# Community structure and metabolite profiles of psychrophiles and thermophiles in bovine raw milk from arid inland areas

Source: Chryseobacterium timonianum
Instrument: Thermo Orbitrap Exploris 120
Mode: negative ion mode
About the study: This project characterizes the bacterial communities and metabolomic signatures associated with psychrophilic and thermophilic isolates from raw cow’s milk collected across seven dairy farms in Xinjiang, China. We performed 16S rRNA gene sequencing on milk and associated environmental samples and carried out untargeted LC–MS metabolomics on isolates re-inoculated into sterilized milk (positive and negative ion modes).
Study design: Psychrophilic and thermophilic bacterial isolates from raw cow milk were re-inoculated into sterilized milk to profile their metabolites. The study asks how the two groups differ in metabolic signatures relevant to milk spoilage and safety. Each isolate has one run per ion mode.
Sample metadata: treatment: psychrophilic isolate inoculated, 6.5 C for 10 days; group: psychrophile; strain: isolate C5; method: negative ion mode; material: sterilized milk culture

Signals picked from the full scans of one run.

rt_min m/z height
0.81 271.2283 3.1e4
0.81 293.2129 2.2e4
0.81 180.0598 2.1e4
0.81 111.0091 2.0e4
0.81 149.0467 1.6e4
0.81 215.0333 2.2e5
0.81 441.0351 1.9e5
0.81 242.0523 1.9e5
0.81 537.0235 1.4e5
0.81 517.0734 1.1e5
0.81 543.1578 9.7e4
0.81 272.9715 7.2e4
0.81 457.0513 6.7e4
0.81 885.2770 5.5e4
0.81 299.0990 5.2e4
0.81 471.0655 4.6e4
0.81 143.9160 4.3e4
0.81 295.2286 3.8e4
0.81 240.8713 3.6e4
0.81 238.8706 2.3e4
0.81 531.1568 1.9e4
0.82 278.9820 7.5e4
0.82 787.1930 5.1e4
0.82 279.2335 3.7e4
0.82 302.0656 3.2e4
0.82 488.1634 3.1e4
0.82 316.0893 3.1e4
0.82 445.0738 1.0e5
0.82 797.2190 7.4e4
0.82 173.9629 7.2e4
0.82 529.1788 6.3e4
0.82 258.0570 5.4e4
0.82 751.2102 5.4e4
0.82 470.1523 5.1e4
0.82 472.0931 3.0e4
0.82 409.0971 2.9e4
0.82 153.0197 2.2e4
0.82 617.1562 2.1e4
0.82 344.0837 2.0e4
0.82 235.9542 1.9e4
0.82 133.0146 1.7e4
0.83 523.0911 2.4e5
0.83 256.0599 1.6e5
0.83 394.1362 8.2e4
0.83 353.1098 7.1e4
0.83 533.0829 6.6e4
0.83 477.0852 6.2e4
0.83 418.1214 5.1e4
0.83 401.1306 4.5e4
0.83 415.1102 4.1e4
0.83 513.0611 3.9e4
0.83 159.0303 2.9e4
0.83 819.2020 2.6e4
0.83 183.0304 2.0e4
0.83 151.0616 1.7e4
0.83 190.9658 2.0e5
0.83 219.0879 5.6e4
0.83 545.0733 5.0e4
0.83 196.9107 3.3e4
0.83 561.0678 2.3e4
0.83 629.0557 2.2e4
0.84 195.9063 1.1e5
0.84 146.9663 9.5e4
0.84 272.8839 8.7e4
0.84 117.9290 4.7e4
0.84 499.0658 4.2e4
0.84 323.9544 3.8e4
0.84 613.0604 3.5e4
0.84 196.9040 3.1e4
0.84 258.0238 3.1e4
0.84 192.9118 3.0e4
0.84 321.9538 2.5e4
0.84 697.0434 2.4e4
0.84 651.0378 2.1e4
0.84 102.9572 1.9e4
0.84 273.8837 1.9e4
0.84 319.9538 1.8e4
0.84 429.1207 1.1e5
0.84 129.9761 2.4e4
0.85 171.9815 2.0e5
0.85 170.9851 5.2e4
0.85 283.0389 2.3e4
0.86 128.9915 3.6e4
0.86 130.9989 2.4e4
0.86 247.1075 1.6e5
0.86 220.0725 1.2e5
0.86 201.1134 7.5e4
0.86 219.0760 6.7e4
0.86 154.9913 5.7e4
0.86 144.0670 5.2e4
0.86 192.0413 4.1e4
0.86 466.0294 3.3e4
0.86 219.0518 2.8e4
0.86 275.0783 2.8e4
0.86 208.9421 2.4e4
0.86 180.0671 2.3e4
0.86 246.1109 1.9e4
0.86 191.0448 1.6e4
0.87 158.0827 6.2e4
0.87 172.0984 3.7e4
0.87 292.0393 3.7e4
0.87 270.0573 2.9e4
0.87 254.1015 2.6e4
0.87 300.1823 2.1e4
0.87 153.9949 1.7e4
0.87 131.0717 1.7e4
0.87 210.9776 4.8e4
0.87 128.9918 3.2e4
0.87 636.8584 2.3e4
0.87 666.8689 2.2e4
0.87 300.9997 2.1e4
0.87 742.8236 1.9e4
0.87 193.0359 1.8e4
0.88 422.9132 1.2e5
0.88 394.9182 7.9e4
0.88 568.8708 4.3e4
0.88 492.9175 3.5e4
0.88 227.1043 2.3e4
0.88 164.0357 2.0e4
0.88 138.0564 2.0e4
0.88 248.9611 1.8e5
0.88 490.9010 1.2e5
0.88 598.8817 3.6e4
0.88 152.9786 3.4e4
0.88 626.8770 3.3e4
0.88 269.0286 3.0e4
0.88 520.9119 2.7e4
0.88 567.8625 2.1e4
0.89 100.9340 1.4e5
0.89 180.9735 1.2e5
0.89 558.8888 7.4e4
0.89 596.8662 5.3e4
0.89 460.8903 4.9e4
0.89 144.9238 3.6e4
0.89 258.9430 2.6e4
0.89 704.8458 2.1e4
0.89 772.8329 1.6e4
0.89 808.7954 1.6e4
0.89 354.9255 1.2e5
0.89 316.9488 1.2e5
0.89 288.9538 1.1e5
0.89 462.9061 8.3e4
0.89 218.9504 6.9e4
0.89 530.8939 6.3e4
0.89 220.9662 5.5e4
0.89 452.9239 4.2e4
0.89 130.9446 2.5e4
0.89 562.8723 1.9e4
0.90 424.9292 6.5e4
0.90 384.9363 6.1e4
0.90 128.9600 4.9e4
0.90 702.8308 3.1e4
0.90 114.9903 2.6e4
0.90 601.8568 1.7e4
0.90 615.8553 1.7e4
0.90 513.8728 1.6e4
0.90 356.9412 8.9e4
0.90 113.9893 5.9e4
0.90 664.8539 3.2e4
0.90 241.0836 2.0e4
0.90 770.8179 1.9e4
0.90 672.8180 1.8e4
0.90 409.2030 1.8e4
0.90 674.8355 1.8e4
0.90 287.0892 1.7e4
0.91 498.8677 1.9e4
0.91 548.8747 1.6e4
0.92 286.9381 8.2e4
0.92 528.8781 6.5e4
0.92 326.9308 5.9e4
0.92 634.8429 3.6e4
0.92 566.8552 3.4e4
0.92 740.8076 1.8e4
0.92 112.9914 1.7e4
0.92 585.8430 1.6e4
0.93 547.8669 1.6e4
0.93 101.0248 1.0e5
0.93 532.8614 2.1e4
0.93 546.8690 2.1e4
0.93 324.9151 2.0e4
0.94 392.9025 4.8e4
0.94 478.8805 2.6e4
0.94 732.8416 1.9e4
0.94 500.8828 2.6e4
0.95 506.8751 3.3e4
0.95 410.8922 2.3e4
0.95 432.8954 1.8e4
0.95 302.9120 1.7e4
0.95 128.9809 1.6e4
0.96 574.8643 2.0e4
0.96 476.8644 1.6e4
0.97 101.0248 9.9e4
0.97 612.8420 1.7e4
0.97 438.8873 2.7e4
0.97 544.8526 2.2e4
0.98 370.8995 2.3e4
0.98 342.9045 1.8e4
1.02 146.9663 2.3e4
1.03 484.8839 2.8e4
1.04 536.8942 2.2e4
